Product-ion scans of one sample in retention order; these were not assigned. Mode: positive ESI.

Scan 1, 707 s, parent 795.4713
dominant [over 60%]: [727.485]
major [25 to 60%]: [728.484, 195.003]
minor [5 to 25%]: [725.493, 729.485, 793.493, 408.321, 216.986, 101.074, 164.005, 432.749, 510.236, 179.140, 723.952, 765.459, 763.437, 188.148, 384.142]

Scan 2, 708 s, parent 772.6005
dominant [over 60%]: [704.616, 728.484]
major [25 to 60%]: [727.479, 729.500, 705.626]
minor [5 to 25%]: [195.005, 706.614, 769.544, 706.685, 587.325]
trace [up to 5%]: [109.096, 730.508, 709.549, 95.083]

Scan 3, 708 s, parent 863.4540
dominant [over 60%]: [727.489, 728.492]
major [25 to 60%]: [729.497]
minor [5 to 25%]: [861.459, 791.448, 170.190, 728.556, 684.569, 861.614, 792.479, 860.491, 583.409, 861.675, 205.133, 217.964, 339.168, 821.520, 705.530]

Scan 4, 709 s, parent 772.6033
dominant [over 60%]: [704.616, 728.490]
major [25 to 60%]: [705.618, 727.487, 195.002]
minor [5 to 25%]: [729.484, 706.622, 405.115, 587.334, 770.493, 769.527, 704.484, 196.006]
trace [up to 5%]: [704.528, 727.397, 575.492]

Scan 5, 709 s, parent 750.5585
dominant [over 60%]: [705.488, 579.356]
major [25 to 60%]: [713.459, 453.222]
minor [5 to 25%]: [580.347, 707.501, 706.485, 706.519, 327.080, 353.234, 565.333, 113.112, 748.598, 350.269, 685.046, 705.417, 454.220, 563.339]

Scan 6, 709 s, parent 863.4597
dominant [over 60%]: [727.478, 728.492]
minor [5 to 25%]: [861.472, 729.475, 691.489, 164.919, 310.272, 679.481, 860.652, 511.207, 162.113, 860.857, 722.635, 252.053, 663.575, 315.032, 351.297, 640.388]

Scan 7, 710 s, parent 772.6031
dominant [over 60%]: [704.611, 728.480]
major [25 to 60%]: [727.481, 705.612]
minor [5 to 25%]: [195.002, 729.478, 730.473, 769.509, 706.615]
trace [up to 5%]: [405.117, 588.303, 728.709]

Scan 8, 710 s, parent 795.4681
dominant [over 60%]: [727.483]
major [25 to 60%]: [728.476]
minor [5 to 25%]: [729.502, 791.471, 792.469, 195.002, 793.481, 625.499, 727.406, 392.356, 445.229, 305.089, 718.470, 723.626, 727.336, 303.095, 603.523, 522.277]

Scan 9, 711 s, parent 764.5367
dominant [over 60%]: [727.484]
major [25 to 60%]: [705.498]
minor [5 to 25%]: [706.501, 579.352, 725.456, 728.481, 453.221, 580.369, 566.341]
trace [up to 5%]: [453.250]

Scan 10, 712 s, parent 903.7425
dominant [over 60%]: [903.742]
minor [5 to 25%]: [623.519, 601.512, 902.083, 900.755, 151.146, 705.626, 900.724, 901.689, 262.216, 624.451, 793.503, 599.527, 691.445, 621.491, 505.327, 455.317, 769.527]

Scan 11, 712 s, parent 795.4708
dominant [over 60%]: [727.479]
major [25 to 60%]: [728.487]
minor [5 to 25%]: [729.491, 195.004, 198.975, 793.487, 709.535, 793.580]
trace [up to 5%]: [201.166, 235.062, 118.967, 793.544, 216.998, 791.484]

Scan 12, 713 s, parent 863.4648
dominant [over 60%]: [727.474]
major [25 to 60%]: [728.479]
minor [5 to 25%]: [729.496, 264.028, 861.496, 860.115, 162.106]
trace [up to 5%]: [798.616, 156.135, 861.643, 335.222, 157.097, 606.549, 469.194, 728.745, 158.964, 551.195, 692.500]

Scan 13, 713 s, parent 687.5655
dominant [over 60%]: [687.571]
major [25 to 60%]: [137.069, 685.444]
minor [5 to 25%]: [165.115, 574.482, 213.014, 115.968, 586.347, 555.302, 149.019, 406.287, 573.473, 685.304, 620.013, 670.563, 604.969, 575.470, 95.102]

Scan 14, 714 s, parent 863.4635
dominant [over 60%]: [727.480]
major [25 to 60%]: [728.494]
minor [5 to 25%]: [729.490, 727.393, 198.975]
trace [up to 5%]: [236.150, 164.121]

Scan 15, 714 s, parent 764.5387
dominant [over 60%]: [727.475]
major [25 to 60%]: [705.491]
minor [5 to 25%]: [579.350, 706.501, 725.459, 728.489, 580.359, 453.211]
trace [up to 5%]: [707.507, 581.356]

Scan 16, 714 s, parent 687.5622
dominant [over 60%]: [687.562]
major [25 to 60%]: [137.067]
minor [5 to 25%]: [150.096, 113.084, 349.184, 465.133, 273.225, 362.339, 115.086, 670.520, 574.483, 550.505, 553.010, 685.642, 395.322, 620.504, 391.336, 406.219]

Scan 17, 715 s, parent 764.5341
dominant [over 60%]: [727.482]
major [25 to 60%]: [705.506]
minor [5 to 25%]: [706.503, 579.359, 454.220, 728.480, 725.466, 580.346, 453.225, 707.513]
trace [up to 5%]: [194.999, 198.975]

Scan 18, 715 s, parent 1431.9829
dominant [over 60%]: [727.485]
major [25 to 60%]: [728.484]
minor [5 to 25%]: [729.496]

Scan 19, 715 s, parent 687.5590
dominant [over 60%]: [687.568]
minor [5 to 25%]: [308.368, 137.071, 573.482, 98.961, 520.257, 685.438, 95.086, 147.114, 684.478, 685.529, 138.069, 319.268, 481.015, 669.560, 224.134, 378.281, 373.284]

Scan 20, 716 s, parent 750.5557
dominant [over 60%]: [705.495]
major [25 to 60%]: [706.499, 579.354]
minor [5 to 25%]: [580.363, 453.214, 707.484, 454.219, 327.074]

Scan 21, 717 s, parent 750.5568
dominant [over 60%]: [705.503]
major [25 to 60%]: [579.367, 706.503, 453.218]
minor [5 to 25%]: [707.500, 580.362, 327.074, 581.383]
trace [up to 5%]: [750.564, 454.218]

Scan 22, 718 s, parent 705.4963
dominant [over 60%]: [705.494]
major [25 to 60%]: [579.352, 327.074, 454.218, 453.211, 453.251]
minor [5 to 25%]: [153.074, 328.101, 451.231, 637.285, 703.616, 469.215, 619.327, 667.604, 607.387, 703.546, 378.241, 449.188]

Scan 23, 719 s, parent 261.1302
dominant [over 60%]: [261.127]
minor [5 to 25%]: [179.102, 154.077, 188.125, 217.140, 185.120]
trace [up to 5%]: [242.982, 168.107]

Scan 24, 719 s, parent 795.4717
dominant [over 60%]: [727.484]
major [25 to 60%]: [728.481]
minor [5 to 25%]: [729.487, 195.003, 793.486, 198.976]

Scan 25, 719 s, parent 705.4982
dominant [over 60%]: [453.220, 579.362, 327.079, 705.499]
major [25 to 60%]: [454.227]
minor [5 to 25%]: [703.576, 251.071, 413.290, 343.006, 427.359, 215.049, 449.195, 223.061, 403.101, 389.245, 580.675, 656.387, 365.316]

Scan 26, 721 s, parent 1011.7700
dominant [over 60%]: [1011.773]
minor [5 to 25%]: [309.283, 728.482, 101.078, 903.760, 668.234, 445.435, 311.294, 226.950, 727.489, 304.301, 306.155, 311.173, 312.297, 239.051, 531.340, 287.168, 303.139]

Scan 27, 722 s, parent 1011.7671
dominant [over 60%]: [1011.764]
minor [5 to 25%]: [727.472, 728.493, 253.061, 170.969, 728.443, 943.775, 309.107, 729.470, 384.288, 273.231, 307.185, 1007.843, 902.678, 238.899, 286.972, 611.503, 310.144]

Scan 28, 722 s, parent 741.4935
dominant [over 60%]: [741.497]
minor [5 to 25%]: [195.006, 739.476, 177.109, 549.485, 263.237, 170.028, 438.389, 549.522, 243.139, 155.065, 356.187, 337.175, 603.536, 739.609, 607.463]
trace [up to 5%]: [197.014, 320.140]

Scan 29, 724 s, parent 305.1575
dominant [over 60%]: [160.109, 303.160, 245.144, 212.244, 303.264, 200.970]
major [25 to 60%]: [188.968]

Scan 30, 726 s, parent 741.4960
dominant [over 60%]: [741.499]
minor [5 to 25%]: [195.000, 739.464, 95.085, 505.031, 195.028, 217.105, 519.017, 551.531, 619.513]
trace [up to 5%]: [177.155, 109.124, 136.116, 205.050, 614.495, 413.204, 330.243, 155.009]

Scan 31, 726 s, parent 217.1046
dominant [over 60%]: [217.104]
minor [5 to 25%]: [190.126, 137.100, 159.103, 135.092, 175.113, 148.038]
trace [up to 5%]: [185.114, 146.091, 188.122]

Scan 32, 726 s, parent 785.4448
dominant [over 60%]: [727.482, 195.004]
major [25 to 60%]: [728.483]
minor [5 to 25%]: [741.497, 589.519, 783.521, 196.000, 768.510, 727.592, 729.449, 611.494, 590.410, 468.394, 605.547, 729.482, 782.869, 619.530, 420.957]

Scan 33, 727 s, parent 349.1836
dominant [over 60%]: [349.181]
minor [5 to 25%]: [188.121, 242.114]
trace [up to 5%]: [310.065, 347.201]

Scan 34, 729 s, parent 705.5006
dominant [over 60%]: [453.221, 579.361, 327.077, 705.500]
major [25 to 60%]: [580.368, 454.234, 328.079]
minor [5 to 25%]: [581.370, 437.222, 563.516, 127.146, 174.996, 327.041, 217.102, 504.328, 323.110, 427.340, 549.494]

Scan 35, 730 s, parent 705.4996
dominant [over 60%]: [579.359, 705.497]
major [25 to 60%]: [454.223, 453.221, 327.081, 580.364]
minor [5 to 25%]: [563.508, 703.567, 452.341, 437.229, 683.972, 328.082, 251.055, 265.220, 504.327, 581.374, 294.276, 594.381]

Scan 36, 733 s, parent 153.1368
dominant [over 60%]: [153.137]
minor [5 to 25%]: [111.092, 151.117, 108.076, 123.077, 135.074, 110.089, 136.106, 96.064, 124.099, 98.079, 121.062]
trace [up to 5%]: [148.863, 123.056, 108.058]

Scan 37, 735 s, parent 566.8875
dominant [over 60%]: [158.964, 226.950]
minor [5 to 25%]: [298.919, 224.919, 105.058, 548.403, 142.930, 262.086, 232.132, 184.881, 222.069, 305.160, 335.142, 563.498, 362.913, 492.092, 182.881, 415.733]

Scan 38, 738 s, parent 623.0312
dominant [over 60%]: [623.034, 540.005]
major [25 to 60%]: [477.988, 558.015]
minor [5 to 25%]: [457.978, 415.972, 393.962, 475.986, 413.973, 242.847, 307.992, 351.946, 559.005, 289.998, 354.019, 541.003, 563.148, 309.942]

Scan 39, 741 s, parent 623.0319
dominant [over 60%]: [623.026, 540.006]
major [25 to 60%]: [558.007]
minor [5 to 25%]: [393.972, 477.997, 413.980, 331.956, 416.002, 455.987, 475.987, 229.925, 540.999, 329.969, 292.934, 234.001, 289.944, 412.006, 414.980]

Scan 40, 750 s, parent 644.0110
dominant [over 60%]: [644.011]
major [25 to 60%]: [248.897, 230.886, 214.919]
minor [5 to 25%]: [250.932, 425.833, 244.865, 302.826, 288.919, 517.681, 341.992, 573.851, 272.859, 215.913, 602.029, 523.904, 285.224, 261.940]

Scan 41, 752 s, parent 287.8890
dominant [over 60%]: [172.862, 226.890, 208.884]
major [25 to 60%]: [156.876]
minor [5 to 25%]: [190.882, 202.875, 174.892, 190.018, 192.864, 224.904, 244.888, 204.881, 215.894, 194.929, 254.845, 192.910, 156.901, 173.864]

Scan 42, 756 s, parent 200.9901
dominant [over 60%]: [131.976, 115.980]
major [25 to 60%]: [141.972, 149.989]
minor [5 to 25%]: [113.966, 174.994, 97.972, 139.013, 155.970, 178.990, 129.979, 134.981, 133.991, 111.967, 143.964, 181.061, 132.964, 112.969]

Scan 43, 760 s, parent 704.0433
dominant [over 60%]: [644.006]
minor [5 to 25%]: [645.016, 167.994, 643.950, 395.834, 482.774, 302.828, 344.987, 347.827, 288.973, 456.767, 431.799, 649.747, 248.894, 478.090, 299.003, 386.802, 300.915]

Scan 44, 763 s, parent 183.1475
dominant [over 60%]: [97.968]
major [25 to 60%]: [113.963, 116.969]
minor [5 to 25%]: [100.931, 126.963, 142.893, 132.973, 95.977, 118.938, 157.976, 159.956, 143.994, 107.999, 141.951, 98.962, 154.979, 131.972]
trace [up to 5%]: [127.972]

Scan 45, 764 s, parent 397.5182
dominant [over 60%]: [115.961]
major [25 to 60%]: [133.970, 308.973, 175.978]
minor [5 to 25%]: [296.840, 311.944, 205.062, 328.983, 295.986, 201.888, 298.983, 243.751, 250.028, 315.974, 168.002, 147.990, 238.880, 143.998]

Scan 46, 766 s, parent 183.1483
dominant [over 60%]: [97.968]
major [25 to 60%]: [113.963]
minor [5 to 25%]: [100.930, 118.941, 117.975, 131.974, 105.069, 123.086, 98.972, 116.002, 125.088, 127.974, 134.000, 99.938, 122.974, 115.977, 138.966, 137.961]

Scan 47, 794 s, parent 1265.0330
dominant [over 60%]: [644.011]
minor [5 to 25%]: [645.019, 388.811, 778.992, 646.045, 274.933, 870.448, 622.047, 532.687, 644.979]
trace [up to 5%]: [627.730, 861.732, 802.770, 368.960, 1109.190]

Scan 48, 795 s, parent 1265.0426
dominant [over 60%]: [644.012]
minor [5 to 25%]: [645.019, 169.048, 895.850, 568.974, 643.920, 739.946, 1114.832, 1073.397]
trace [up to 5%]: [644.633, 538.694]

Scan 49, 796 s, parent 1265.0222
dominant [over 60%]: [644.007]
minor [5 to 25%]: [645.015, 252.132, 643.924, 586.948, 489.743, 567.684, 491.822, 342.974, 527.008, 859.926, 872.247, 646.015]
trace [up to 5%]: [552.629, 983.571, 556.366, 918.451]

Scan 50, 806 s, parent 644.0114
dominant [over 60%]: [644.010]
minor [5 to 25%]: [624.031, 360.031, 361.180, 366.914, 638.003, 578.727, 310.986, 540.671]
trace [up to 5%]: [379.012, 602.025, 431.163]

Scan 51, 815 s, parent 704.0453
dominant [over 60%]: [644.007]
minor [5 to 25%]: [602.019, 331.962, 677.985, 665.956, 175.035, 622.051, 582.010, 461.740, 457.984, 514.292, 574.315, 644.111, 685.966, 622.004, 619.980, 647.027, 190.904]

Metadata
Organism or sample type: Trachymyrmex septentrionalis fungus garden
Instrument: maXis
Preparation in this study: Fungus gardens extracted with dichloromethane:methanol 2:1; UltiMate 3000 UPLC, Kinetex C18 1.7 um 50x2.1 mm column, maXis Q-TOF, ESI positive.
Sample: method: reverse phase C18, ESI positive, maXis Q-TOF; extract: dichloromethane-methanol 2:1; material: fungus garden; latitude and longitude as deposited: 32.88 N, 81.95 W
Dataset: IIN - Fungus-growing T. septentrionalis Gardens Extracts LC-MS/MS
